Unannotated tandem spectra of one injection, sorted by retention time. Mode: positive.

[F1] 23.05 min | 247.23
88.903=26.9%, 106.898=100.0%, 124.009=6.3%, 160.075=6.0%
164.992=5.6%, 175.060=6.1%, 177.182=6.7%, 185.125=5.0%
187.014=10.2%, 188.182=7.2%, 201.133=12.1%, 203.208=8.0%
204.056=9.3%, 205.177=13.5%, 206.135=9.6%, 219.188=20.9%
229.085=86.8%, 230.118=25.3%

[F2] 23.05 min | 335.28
133.022=6.6%, 151.016=6.7%, 177.079=10.9%, 191.047=3.9%
195.036=37.6%, 209.793=3.3%, 229.124=5.7%, 242.981=4.9%
263.053=4.3%, 271.160=4.6%, 274.205=3.6%, 289.171=3.7%
292.138=4.4%, 299.153=12.8%, 303.148=3.7%, 307.111=7.1%
317.158=100.0%, 318.149=17.5%

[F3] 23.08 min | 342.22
175.163=13.5%, 211.161=2.7%, 285.233=4.1%, 286.045=17.1%
288.229=24.1%, 324.190=100.0%, 325.190=2.7%

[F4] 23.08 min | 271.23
159.083=3.1%, 195.074=3.5%, 201.154=5.2%, 212.060=5.1%
214.996=8.3%, 223.048=4.6%, 225.069=11.3%, 226.260=5.7%
226.900=8.4%, 227.924=4.1%, 229.182=5.2%, 235.008=14.1%
239.196=3.4%, 243.004=10.1%, 250.803=3.0%, 253.143=100.0%
254.046=16.9%, 256.246=5.9%

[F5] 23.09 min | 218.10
104.918=5.0%, 121.064=5.5%, 125.893=21.5%, 138.135=4.6%
140.027=11.1%, 160.066=5.6%, 161.174=5.9%, 162.106=6.2%
167.952=63.4%, 172.024=26.3%, 175.076=9.4%, 176.111=16.3%
176.975=19.4%, 184.153=5.8%, 186.064=35.3%, 189.242=6.7%
190.082=23.8%, 200.082=100.0%

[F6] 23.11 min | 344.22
175.081=14.5%, 213.091=5.2%, 288.205=25.1%, 289.251=6.1%
325.198=26.6%, 326.193=100.0%

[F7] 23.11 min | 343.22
174.992=9.4%, 176.024=5.9%, 210.987=3.3%, 288.104=12.3%
289.228=22.8%, 324.151=47.0%, 325.191=100.0%, 326.122=3.9%

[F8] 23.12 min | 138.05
95.913=100.0%, 96.889=26.4%, 110.048=28.9%, 111.107=8.4%
119.956=18.8%, 120.965=16.3%

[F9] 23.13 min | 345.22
133.115=2.6%, 147.128=2.7%, 171.116=2.5%, 175.097=10.4%
176.053=7.1%, 177.094=2.5%, 213.205=2.3%, 288.234=12.9%
289.273=26.8%, 299.199=3.2%, 307.289=2.7%, 309.207=3.0%
326.185=55.9%, 327.120=100.0%, 328.188=3.6%

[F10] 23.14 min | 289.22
117.042=10.6%, 161.128=7.0%, 173.226=7.4%, 185.104=9.4%
187.169=33.8%, 197.150=9.9%, 221.031=5.6%, 229.124=5.7%
233.044=15.8%, 243.075=16.0%, 245.064=7.5%, 247.179=9.0%
247.983=8.3%, 252.894=9.9%, 259.192=8.4%, 261.181=17.6%
271.090=100.0%, 271.976=9.0%

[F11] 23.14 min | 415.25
277.223=10.1%, 318.264=7.3%, 326.195=13.7%, 327.018=9.0%
329.093=12.4%, 355.207=9.5%, 356.389=9.6%, 359.086=6.9%
368.349=7.6%, 369.334=17.9%, 370.149=17.4%, 371.295=30.3%
372.190=13.9%, 379.337=10.7%, 383.305=8.1%, 387.049=8.2%
397.082=100.0%, 398.335=10.3%

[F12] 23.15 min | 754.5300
413.165=9.3%, 416.194=4.1%, 443.112=12.3%, 502.447=6.3%
544.253=15.1%, 591.338=4.0%, 611.419=9.6%, 662.425=6.3%
663.971=3.3%, 667.284=3.3%, 691.182=12.2%, 692.289=6.2%
695.361=100.0%, 709.148=6.3%, 719.201=5.4%, 736.163=16.7%
737.223=26.1%, 745.257=10.5%

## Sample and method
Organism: Ircinia campana
Instrument: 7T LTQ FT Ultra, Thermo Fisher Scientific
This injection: material: seawater dissolved organic matter extract; method: reverse phase LC, positive ESI, FT-ICR; setting: near-shore hard bottom reef; treatment: inhalant reef water
Project: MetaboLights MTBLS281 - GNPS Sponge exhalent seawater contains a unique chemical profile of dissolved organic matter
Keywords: Coral reef sea water
MassIVE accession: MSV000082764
